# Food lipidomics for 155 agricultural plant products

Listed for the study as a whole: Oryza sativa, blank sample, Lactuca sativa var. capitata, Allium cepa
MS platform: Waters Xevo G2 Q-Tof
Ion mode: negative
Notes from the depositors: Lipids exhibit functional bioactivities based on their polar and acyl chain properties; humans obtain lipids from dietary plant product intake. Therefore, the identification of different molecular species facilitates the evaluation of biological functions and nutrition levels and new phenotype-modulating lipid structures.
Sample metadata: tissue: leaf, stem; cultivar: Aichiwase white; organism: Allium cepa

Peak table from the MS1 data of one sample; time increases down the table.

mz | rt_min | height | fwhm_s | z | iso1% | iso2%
833.617 | 5.01 | 5.1e2 | 3 | - | - | -
1012.544 | 5.01 | 3.9e2 | 4 | - | - | -
672.475 | 5.01 | 2.6e2 | 3 | - | - | -
462.403 | 5.01 | 2.5e2 | 3 | - | - | -
876.657 | 5.02 | 4.9e2 | 2 | - | - | -
974.569 | 5.02 | 4.3e2 | 2 | - | - | -
568.506 | 5.02 | 3.8e2 | 3 | - | - | -
137.009 | 5.02 | 2.3e2 | 9 | - | - | -
927.613 | 5.02 | 2.2e2 | 1 | - | - | -
884.560 | 5.02 | 2.1e2 | 2 | - | - | -
828.654 | 5.02 | 6.7e2 | 2 | - | - | -
843.586 | 5.02 | 5.9e2 | 2 | - | - | -
805.572 | 5.02 | 2.7e2 | 3 | - | - | -
134.896 | 5.03 | 3.8e2 | 1 | - | - | -
943.496 | 5.03 | 3.1e2 | 3 | - | - | -
1083.488 | 5.03 | 2.5e2 | 2 | - | - | -
986.509 | 5.03 | 4.7e2 | 2 | - | - | -
885.561 | 5.03 | 2.7e2 | 2 | - | - | -
691.438 | 5.03 | 2.6e2 | 4 | - | - | -
868.545 | 5.04 | 5.9e2 | 1 | - | - | -
926.623 | 5.04 | 5.9e2 | 3 | - | - | -
833.604 | 5.04 | 5.8e2 | 3 | - | - | -
1050.736 | 5.04 | 5.1e2 | 3 | - | - | -
1015.524 | 5.04 | 5.0e2 | 3 | - | - | -
800.548 | 5.04 | 2.8e2 | 2 | - | - | -
144.881 | 5.04 | 7.9e2 | 1 | - | - | -
776.617 | 5.04 | 7.1e2 | 3 | - | - | -
831.586 | 5.04 | 5.3e2 | 5 | - | - | -
612.525 | 5.04 | 3.4e2 | 3 | - | - | -
973.539 | 5.04 | 3.3e2 | 2 | - | - | -
669.454 | 5.05 | 7.2e2 | 3 | - | - | -
752.336 | 5.05 | 6.3e2 | 1 | - | - | -
828.580 | 5.05 | 6.2e2 | 4 | - | - | -
860.626 | 5.05 | 4.8e2 | 4 | - | - | -
638.510 | 5.05 | 4.6e2 | 1 | - | - | -
612.534 | 5.05 | 4.4e2 | 3 | - | - | -
199.806 | 5.05 | 3.9e2 | 12 | - | - | -
1001.518 | 5.05 | 2.9e2 | 3 | - | - | -
816.555 | 5.05 | 2.5e2 | 1 | - | - | -
503.413 | 5.05 | 6.8e2 | 2 | 1 | 34 | -
828.652 | 5.05 | 5.7e2 | 3 | - | - | -
859.609 | 5.05 | 5.2e2 | 2 | - | - | -
988.498 | 5.05 | 4.6e2 | 2 | - | - | -
891.668 | 5.05 | 4.3e2 | 2 | - | - | -
855.611 | 5.05 | 3.3e2 | 3 | - | - | -
148.048 | 5.05 | 2.1e2 | 2 | - | - | -
841.584 | 5.05 | 4.4e2 | 2 | - | - | -
945.501 | 5.05 | 3.8e2 | 1 | - | - | -
627.481 | 5.06 | 6.6e2 | 2 | - | - | -
868.529 | 5.06 | 5.4e2 | 1 | - | - | -
637.506 | 5.06 | 5.2e2 | 2 | - | - | -
485.277 | 5.06 | 3.2e2 | 3 | - | - | -
838.551 | 5.06 | 3.0e2 | 2 | - | - | -
714.514 | 5.06 | 2.1e2 | 2 | - | - | -
986.519 | 5.06 | 5.5e2 | 2 | - | - | -
959.502 | 5.06 | 4.9e2 | 4 | - | - | -
796.594 | 5.06 | 3.3e2 | 1 | - | - | -
861.556 | 5.06 | 2.2e2 | 5 | - | - | -
1015.498 | 5.07 | 3.8e2 | 1 | - | - | -
697.475 | 5.07 | 2.8e2 | 4 | - | - | -
983.522 | 5.07 | 6.6e2 | 3 | - | - | -
995.535 | 5.07 | 4.6e2 | 3 | - | - | -
693.443 | 5.07 | 4.2e2 | 3 | - | - | -
943.506 | 5.07 | 3.8e2 | 2 | - | - | -
322.712 | 5.07 | 3.7e2 | 3 | - | - | -
1111.497 | 5.07 | 2.5e2 | 2 | - | - | -
503.404 | 5.07 | 6.0e2 | 2 | - | - | -
962.498 | 5.07 | 3.1e2 | 3 | - | - | -
944.494 | 5.07 | 2.9e2 | 5 | - | - | -
763.613 | 5.07 | 2.8e2 | 2 | - | - | -
999.522 | 5.08 | 7.3e2 | 6 | - | - | -
987.506 | 5.08 | 5.4e2 | 3 | - | - | -
529.423 | 5.08 | 4.4e2 | 2 | - | - | -
1011.523 | 5.08 | 4.0e2 | 3 | - | - | -
804.583 | 5.08 | 3.6e2 | 3 | - | - | -
968.510 | 5.08 | 3.1e2 | 2 | - | - | -
831.599 | 5.08 | 3.1e2 | 5 | - | - | -
670.442 | 5.08 | 3.0e2 | 2 | - | - | -
940.563 | 5.08 | 2.4e2 | 1 | - | - | -
1112.481 | 5.08 | 2.3e2 | 2 | 1 | 88 | -
754.338 | 5.08 | 2.2e2 | 1 | - | - | -
860.545 | 5.08 | 6.5e2 | 2 | - | - | -
960.491 | 5.08 | 5.1e2 | 5 | - | - | -
796.584 | 5.08 | 4.7e2 | 4 | - | - | -
841.573 | 5.08 | 4.0e2 | 2 | - | - | -
1008.520 | 5.08 | 3.2e2 | 2 | - | - | -
926.601 | 5.08 | 2.6e2 | 2 | - | - | -
136.052 | 5.08 | 2.0e2 | 1 | - | - | -
1021.493 | 5.09 | 6.2e2 | 3 | - | - | -
1051.730 | 5.09 | 4.1e2 | 4 | - | - | -
812.629 | 5.09 | 3.8e2 | 2 | - | - | -
696.473 | 5.09 | 2.6e2 | 3 | - | - | -
776.626 | 5.09 | 4.2e2 | 2 | - | - | -
221.843 | 5.09 | 3.2e2 | 10 | - | - | -
910.574 | 5.09 | 2.5e2 | 2 | 1 | 90 | -
195.807 | 5.10 | 6.1e2 | 2 | - | - | -
832.604 | 5.10 | 6.0e2 | 3 | - | - | -
826.645 | 5.10 | 5.7e2 | 2 | - | - | -
870.621 | 5.10 | 4.7e2 | 4 | - | - | -
1084.508 | 5.10 | 4.2e2 | 3 | - | - | -
257.821 | 5.10 | 3.4e2 | 3 | - | - | -
854.592 | 5.10 | 3.4e2 | 9 | - | - | -
891.645 | 5.10 | 2.0e2 | 2 | - | - | -
529.431 | 5.10 | 5.9e2 | 3 | - | - | -
848.587 | 5.10 | 4.9e2 | 3 | - | - | -
996.539 | 5.10 | 4.0e2 | 3 | - | - | -
320.716 | 5.10 | 3.6e2 | 2 | - | - | -
985.518 | 5.10 | 3.3e2 | 2 | - | - | -
764.602 | 5.10 | 2.0e2 | 3 | - | - | -
959.491 | 5.10 | 4.8e2 | 3 | - | - | -
672.471 | 5.10 | 4.1e2 | 4 | - | - | -
219.951 | 5.10 | 3.6e2 | 2 | - | - | -
883.555 | 5.10 | 3.4e2 | 2 | - | - | -
656.581 | 5.10 | 3.2e2 | 4 | - | - | -
1014.510 | 5.10 | 2.3e2 | 2 | - | - | -
943.514 | 5.11 | 3.3e2 | 2 | - | - | -
533.460 | 5.11 | 5.7e2 | 3 | - | - | -
144.880 | 5.11 | 4.2e2 | 5 | - | - | -
811.617 | 5.11 | 2.6e2 | 2 | - | - | -
984.526 | 5.12 | 5.6e2 | 3 | - | - | -
829.582 | 5.12 | 4.0e2 | 2 | - | - | -
987.492 | 5.12 | 4.5e2 | 3 | - | - | -
886.560 | 5.12 | 3.9e2 | 2 | - | - | -
800.557 | 5.12 | 3.8e2 | 3 | - | - | -
942.496 | 5.12 | 2.4e2 | 2 | - | - | -
840.574 | 5.13 | 5.6e2 | 2 | - | - | -
844.612 | 5.13 | 5.0e2 | 3 | - | - | -
828.593 | 5.13 | 4.0e2 | 3 | - | - | -
1037.528 | 5.13 | 3.2e2 | 4 | - | - | -
673.475 | 5.13 | 2.8e2 | 2 | - | - | -
531.437 | 5.13 | 2.7e2 | 2 | - | - | -
626.551 | 5.13 | 6.9e2 | 2 | - | - | -
1039.516 | 5.13 | 2.1e2 | 2 | - | - | -
1037.504 | 5.13 | 2.1e2 | 2 | - | - | -
510.434 | 5.13 | 6.0e2 | 2 | - | - | -
973.528 | 5.13 | 5.5e2 | 3 | - | - | -
961.490 | 5.13 | 3.6e2 | 5 | - | - | -
926.615 | 5.13 | 3.2e2 | 2 | - | - | -
1217.524 | 5.13 | 2.7e2 | 2 | - | - | -
715.590 | 5.14 | 6.6e2 | 3 | - | - | -
962.506 | 5.14 | 5.9e2 | 5 | - | - | -
199.804 | 5.14 | 4.0e2 | 4 | - | - | -
101.934 | 5.14 | 2.9e2 | 7 | - | - | -
1014.524 | 5.14 | 2.0e2 | 2 | - | - | -
812.568 | 5.15 | 8.5e2 | 3 | - | - | -
688.573 | 5.15 | 6.9e2 | 2 | 1 | 58 | -
999.561 | 5.16 | 6.6e2 | 11 | 1 | 74 | -
967.532 | 5.16 | 4.3e2 | 6 | - | - | -
1022.568 | 5.16 | 2.8e2 | 5 | - | - | -
1020.573 | 5.16 | 2.6e2 | 10 | - | - | -
324.718 | 5.16 | 2.5e2 | 6 | - | - | -
255.817 | 5.16 | 2.4e2 | 6 | - | - | -
1003.560 | 5.17 | 8.0e2 | 12 | 1 | 80 | -
930.499 | 5.17 | 7.9e2 | 3 | - | - | -
1025.553 | 5.17 | 4.9e2 | 6 | - | - | -
221.839 | 5.17 | 3.8e2 | 6 | - | - | -
1074.569 | 5.17 | 2.7e2 | 12 | - | - | -
395.388 | 5.18 | 7.8e2 | 8 | - | - | -
1080.409 | 5.18 | 7.3e2 | 8 | - | - | -
998.558 | 5.18 | 5.6e2 | 5 | - | - | -
1069.382 | 5.18 | 3.3e2 | 8 | - | - | -
1017.572 | 5.18 | 2.7e2 | 11 | - | - | -
322.711 | 5.18 | 2.4e2 | 15 | - | - | -
1037.444 | 5.20 | 5.5e2 | 10 | - | - | -
1029.592 | 5.20 | 3.2e2 | 9 | - | - | -
1084.390 | 5.20 | 3.0e2 | 8 | - | - | -
195.810 | 5.22 | 8.5e2 | 10 | - | - | -
1038.454 | 5.22 | 7.0e2 | 8 | - | - | -
957.526 | 5.22 | 6.1e2 | 12 | - | - | -
938.091 | 5.22 | 4.5e2 | 8 | - | - | -
1027.428 | 5.22 | 3.9e2 | 6 | - | - | -
1085.456 | 5.22 | 2.3e2 | 13 | - | - | -
1009.538 | 5.22 | 2.2e2 | 10 | - | - | -
1217.504 | 5.24 | 4.1e2 | 8 | - | - | -
1071.380 | 5.24 | 4.0e2 | 10 | 1 | 103 | -
257.819 | 5.24 | 3.4e2 | 7 | - | - | -
219.847 | 5.27 | 6.3e2 | 13 | - | - | -
961.555 | 5.27 | 6.1e2 | 9 | - | - | -
1032.558 | 5.27 | 5.2e2 | 5 | 1 | 46 | 27
1073.381 | 5.27 | 5.0e2 | 8 | - | - | -
993.540 | 5.27 | 4.5e2 | 8 | - | - | -
221.845 | 5.27 | 4.0e2 | 12 | - | - | -
199.807 | 5.29 | 8.2e2 | 8 | - | - | -
992.497 | 5.29 | 6.1e2 | 12 | - | - | -
1038.468 | 5.29 | 5.4e2 | 11 | - | - | -
1014.566 | 5.29 | 2.6e2 | 10 | - | - | -
958.550 | 5.29 | 2.4e2 | 13 | - | - | -
1007.549 | 5.30 | 6.6e2 | 4 | - | - | -
1002.664 | 5.30 | 4.4e2 | 6 | - | - | -
255.823 | 5.30 | 2.3e2 | 9 | - | - | -
784.593 | 5.32 | 6.6e2 | 4 | - | - | -
769.583 | 5.32 | 5.1e2 | 5 | 1 | 37 | -
1031.539 | 5.32 | 5.0e2 | 9 | - | - | -
1086.473 | 5.33 | 2.0e2 | 8 | - | - | -
671.473 | 5.34 | 5.8e2 | 6 | - | - | -
806.652 | 5.34 | 5.3e2 | 2 | - | - | -
997.550 | 5.34 | 4.7e2 | 8 | - | - | -
990.485 | 5.35 | 3.6e2 | 2 | - | - | -
770.579 | 5.36 | 3.8e2 | 10 | - | - | -
870.612 | 5.36 | 3.3e2 | 2 | - | - | -
999.548 | 5.36 | 2.6e2 | 2 | - | - | -
693.567 | 5.37 | 4.6e2 | 4 | - | - | -
803.559 | 5.37 | 3.3e2 | 3 | - | - | -
880.640 | 5.38 | 8.0e2 | 7 | - | - | -
752.572 | 5.38 | 8.0e2 | 4 | - | - | -
769.568 | 5.38 | 4.4e2 | 3 | - | - | -
195.809 | 5.39 | 6.2e2 | 4 | - | - | -
695.464 | 5.39 | 5.6e2 | 8 | - | - | -
863.637 | 5.39 | 5.0e2 | 1 | - | - | -
200.857 | 5.39 | 3.2e2 | 2 | - | - | -
134.894 | 5.39 | 2.7e2 | 5 | - | - | -
601.493 | 5.39 | 5.4e2 | 3 | - | - | -
955.547 | 5.39 | 4.2e2 | 4 | - | - | -
951.518 | 5.39 | 4.1e2 | 2 | - | - | -
322.717 | 5.39 | 3.5e2 | 2 | - | - | -
744.632 | 5.39 | 2.8e2 | 4 | - | - | -
841.594 | 5.39 | 2.5e2 | 2 | - | - | -
806.659 | 5.39 | 6.0e2 | 3 | - | - | -
669.456 | 5.39 | 5.4e2 | 3 | - | - | -
734.566 | 5.39 | 4.1e2 | 3 | - | - | -
830.593 | 5.39 | 3.9e2 | 2 | 1 | 80 | -
693.464 | 5.39 | 3.9e2 | 4 | - | - | -
221.844 | 5.39 | 3.7e2 | 2 | - | - | -
594.508 | 5.39 | 2.5e2 | 2 | - | - | -
672.470 | 5.40 | 4.0e2 | 6 | - | - | -
669.445 | 5.40 | 3.5e2 | 7 | - | - | -
861.636 | 5.40 | 7.7e2 | 4 | - | - | -
395.391 | 5.40 | 3.8e2 | 3 | - | - | -
1052.493 | 5.40 | 2.6e2 | 4 | - | - | -
968.525 | 5.40 | 2.4e2 | 2 | - | - | -
858.622 | 5.41 | 8.3e2 | 11 | - | - | -
801.606 | 5.41 | 8.0e2 | 2 | - | - | -
844.599 | 5.41 | 7.0e2 | 7 | - | - | -
887.660 | 5.41 | 6.6e2 | 2 | 1 | 52 | -
884.642 | 5.41 | 6.0e2 | 7 | - | - | -
870.602 | 5.41 | 5.9e2 | 2 | - | - | -
795.591 | 5.41 | 5.4e2 | 6 | - | - | -
803.593 | 5.41 | 4.9e2 | 2 | - | - | -
975.566 | 5.41 | 4.5e2 | 2 | - | - | -
123.058 | 5.41 | 2.9e2 | 6 | - | - | -
159.981 | 5.41 | 2.5e2 | 6 | - | - | -
1051.487 | 5.41 | 2.3e2 | 3 | - | - | -
829.574 | 5.41 | 2.2e2 | 2 | - | - | -
871.662 | 5.41 | 8.0e2 | 2 | - | - | -
734.553 | 5.41 | 4.4e2 | 3 | - | - | -
854.598 | 5.41 | 3.8e2 | 2 | - | - | -
705.586 | 5.42 | 2.4e2 | 2 | - | - | -
928.510 | 5.42 | 2.0e2 | 2 | - | - | -
974.718 | 5.42 | 7.7e2 | 3 | 1 | 75 | -
872.645 | 5.42 | 6.9e2 | 4 | - | - | -
764.584 | 5.42 | 4.7e2 | 2 | - | - | -
883.524 | 5.42 | 2.0e2 | 5 | - | - | -
160.843 | 5.42 | 3.0e2 | 2 | - | - | -
862.636 | 5.43 | 7.2e2 | 2 | - | - | -
601.486 | 5.43 | 6.1e2 | 2 | - | - | -
844.591 | 5.43 | 6.0e2 | 6 | - | - | -
730.595 | 5.43 | 4.6e2 | 5 | - | - | -
137.009 | 5.43 | 4.2e2 | 4 | - | - | -
840.574 | 5.43 | 4.1e2 | 3 | - | - | -
535.471 | 5.43 | 3.3e2 | 2 | - | - | -
182.841 | 5.43 | 2.5e2 | 5 | - | - | -
769.566 | 5.43 | 2.1e2 | 2 | 1 | 72 | -
885.635 | 5.43 | 2.0e2 | 2 | - | - | -
922.633 | 5.43 | 8.4e2 | 2 | - | - | -
221.840 | 5.43 | 5.0e2 | 2 | - | - | -
984.641 | 5.43 | 2.7e2 | 4 | - | - | -
670.457 | 5.44 | 3.3e2 | 6 | - | - | -
697.480 | 5.44 | 3.0e2 | 8 | - | - | -
855.617 | 5.44 | 2.3e2 | 9 | - | - | -
869.620 | 5.45 | 4.1e2 | 5 | - | - | -
322.717 | 5.45 | 4.1e2 | 4 | - | - | -
829.590 | 5.45 | 3.1e2 | 3 | - | - | -
600.501 | 5.45 | 3.0e2 | 4 | - | - | -
101.934 | 5.45 | 2.9e2 | 7 | - | - | -
693.454 | 5.45 | 2.6e2 | 3 | - | - | -
608.500 | 5.46 | 6.5e2 | 4 | - | - | -
783.585 | 5.46 | 6.0e2 | 10 | - | - | -
784.593 | 5.48 | 5.5e2 | 3 | - | - | -
856.690 | 5.48 | 4.1e2 | 6 | - | - | -
902.690 | 5.49 | 7.2e2 | 5 | 1 | 58 | -
841.566 | 5.49 | 6.8e2 | 5 | - | - | -
599.465 | 5.49 | 6.7e2 | 5 | - | - | -
810.608 | 5.49 | 6.4e2 | 8 | - | - | -
892.665 | 5.49 | 4.5e2 | 8 | - | - | -
995.575 | 5.49 | 3.7e2 | 10 | - | - | -
1464.068 | 5.52 | 4.1e2 | 8 | - | - | -
996.568 | 5.52 | 4.0e2 | 7 | - | - | -
942.526 | 5.52 | 3.8e2 | 5 | - | - | -
320.716 | 5.52 | 2.6e2 | 6 | - | - | -
1005.528 | 5.54 | 7.1e2 | 5 | - | - | -
975.554 | 5.54 | 6.5e2 | 5 | - | - | -
195.814 | 5.54 | 5.7e2 | 11 | - | - | -
221.840 | 5.54 | 5.6e2 | 5 | - | - | -
866.596 | 5.54 | 2.7e2 | 8 | - | - | -
142.881 | 5.54 | 2.4e2 | 7 | - | - | -
1007.530 | 5.55 | 4.8e2 | 7 | - | - | -
896.573 | 5.55 | 4.6e2 | 7 | - | - | -
898.553 | 5.55 | 2.6e2 | 7 | - | - | -
1031.578 | 5.55 | 2.0e2 | 7 | - | - | -
691.429 | 5.57 | 4.9e2 | 5 | - | - | -
1005.712 | 5.57 | 3.4e2 | 5 | - | - | -
224.898 | 5.57 | 2.2e2 | 7 | - | - | -
951.516 | 5.58 | 6.2e2 | 9 | 1 | 85 | -
195.810 | 5.58 | 3.3e2 | 8 | - | - | -
967.564 | 5.58 | 3.3e2 | 5 | - | - | -
704.601 | 5.59 | 7.4e2 | 5 | - | - | -
840.574 | 5.59 | 3.6e2 | 5 | - | - | -
731.605 | 5.61 | 7.5e2 | 3 | - | - | -
676.582 | 5.61 | 6.9e2 | 3 | - | - | -
830.659 | 5.61 | 5.4e2 | 2 | - | - | -
219.851 | 5.61 | 2.4e2 | 2 | - | - | -
513.430 | 5.62 | 8.4e2 | 5 | - | - | -
562.491 | 5.62 | 7.3e2 | 2 | - | - | -
828.609 | 5.62 | 6.0e2 | 5 | - | - | -
731.618 | 5.62 | 4.5e2 | 3 | 1 | 63 | -
199.803 | 5.62 | 4.5e2 | 3 | - | - | -
829.583 | 5.62 | 3.4e2 | 6 | - | - | -
926.687 | 5.62 | 3.2e2 | 4 | - | - | -
897.571 | 5.62 | 2.8e2 | 3 | - | - | -
639.601 | 5.62 | 2.6e2 | 2 | - | - | -
705.606 | 5.63 | 3.8e2 | 1 | - | - | -
788.656 | 5.63 | 3.5e2 | 2 | - | - | -
514.435 | 5.63 | 3.8e2 | 3 | - | - | -
706.593 | 5.63 | 2.7e2 | 2 | - | - | -
802.558 | 5.63 | 6.9e2 | 11 | - | - | -
559.472 | 5.63 | 5.0e2 | 4 | - | - | -
816.522 | 5.63 | 2.3e2 | 3 | - | - | -
854.603 | 5.63 | 2.2e2 | 3 | - | - | -
696.475 | 5.63 | 2.2e2 | 2 | - | - | -
219.846 | 5.64 | 3.6e2 | 3 | - | - | -
954.514 | 5.64 | 3.1e2 | 3 | - | - | -
705.594 | 5.64 | 3.1e2 | 3 | - | - | -
322.713 | 5.64 | 3.0e2 | 2 | - | - | -
756.642 | 5.64 | 2.9e2 | 2 | - | - | -
668.616 | 5.64 | 3.8e2 | 2 | - | - | -
845.618 | 5.64 | 2.6e2 | 5 | - | - | -
148.052 | 5.64 | 2.4e2 | 4 | - | - | -
721.464 | 5.64 | 2.3e2 | 3 | - | - | -
588.500 | 5.64 | 2.1e2 | 5 | - | - | -
954.675 | 5.64 | 2.0e2 | 3 | - | - | -
888.655 | 5.64 | 2.0e2 | 3 | - | - | -
868.601 | 5.65 | 5.6e2 | 8 | - | - | -
830.666 | 5.65 | 2.5e2 | 5 | - | - | -
886.657 | 5.65 | 7.3e2 | 6 | - | - | -
764.652 | 5.65 | 6.9e2 | 6 | - | - | -
745.633 | 5.65 | 5.1e2 | 2 | - | - | -
847.607 | 5.65 | 2.8e2 | 4 | - | - | -
827.551 | 5.65 | 2.3e2 | 4 | - | - | -
713.609 | 5.65 | 2.2e2 | 3 | - | - | -
101.937 | 5.66 | 3.6e2 | 2 | - | - | -
794.606 | 5.66 | 3.5e2 | 3 | - | - | -
1029.720 | 5.66 | 2.6e2 | 5 | - | - | -
740.629 | 5.66 | 2.4e2 | 3 | - | - | -
695.464 | 5.67 | 6.0e2 | 13 | - | - | -
766.639 | 5.67 | 4.7e2 | 5 | - | - | -
770.618 | 5.67 | 3.9e2 | 3 | - | - | -
570.518 | 5.67 | 2.1e2 | 3 | - | - | -
769.637 | 5.68 | 3.6e2 | 7 | - | - | -
1079.728 | 5.68 | 2.6e2 | 5 | - | - | -
754.631 | 5.68 | 2.6e2 | 5 | - | - | -
887.647 | 5.69 | 5.1e2 | 9 | - | - | -
884.674 | 5.69 | 3.7e2 | 2 | - | - | -
954.530 | 5.69 | 2.1e2 | 5 | - | - | -
322.717 | 5.70 | 3.8e2 | 4 | - | - | -
951.509 | 5.70 | 3.0e2 | 3 | - | - | -
587.466 | 5.70 | 6.1e2 | 6 | - | - | -
898.644 | 5.70 | 4.4e2 | 2 | - | - | -
838.607 | 5.70 | 3.2e2 | 3 | - | - | -
868.616 | 5.72 | 6.7e2 | 2 | - | - | -
630.550 | 5.72 | 4.1e2 | 5 | - | - | -
696.475 | 5.72 | 3.6e2 | 4 | - | - | -
938.548 | 5.72 | 8.3e2 | 3 | - | - | -
858.629 | 5.72 | 3.1e2 | 3 | - | - | -
954.724 | 5.72 | 3.1e2 | 2 | - | - | -
575.466 | 5.72 | 3.1e2 | 4 | - | - | -
820.631 | 5.72 | 2.8e2 | 3 | - | - | -
884.630 | 5.72 | 2.2e2 | 3 | - | - | -
570.524 | 5.72 | 2.2e2 | 2 | - | - | -
144.881 | 5.73 | 5.3e2 | 4 | - | - | -
195.811 | 5.73 | 5.3e2 | 4 | - | - | -
529.465 | 5.73 | 4.9e2 | 3 | - | - | -
910.686 | 5.73 | 2.9e2 | 5 | - | - | -
159.974 | 5.73 | 2.5e2 | 3 | - | - | -
584.537 | 5.73 | 8.2e2 | 4 | 1 | 60 | -
844.624 | 5.73 | 6.7e2 | 1 | - | - | -
137.013 | 5.73 | 3.1e2 | 2 | - | - | -
672.471 | 5.73 | 2.8e2 | 1 | - | - | -
960.720 | 5.73 | 2.4e2 | 2 | - | - | -
1031.694 | 5.74 | 7.9e2 | 4 | - | - | -
1002.744 | 5.74 | 4.9e2 | 2 | 1 | 79 | -
988.648 | 5.74 | 2.1e2 | 4 | - | - | -
970.672 | 5.74 | 4.3e2 | 3 | - | - | -
1032.681 | 5.74 | 3.7e2 | 2 | 1 | 63 | -
984.707 | 5.74 | 3.6e2 | 4 | - | - | -
935.703 | 5.74 | 3.0e2 | 2 | - | - | -
959.723 | 5.74 | 2.6e2 | 3 | - | - | -
123.057 | 5.75 | 4.3e2 | 6 | - | - | -
693.466 | 5.75 | 3.3e2 | 3 | - | - | -
876.631 | 5.75 | 2.3e2 | 2 | - | - | -
952.529 | 5.75 | 4.3e2 | 2 | - | - | -
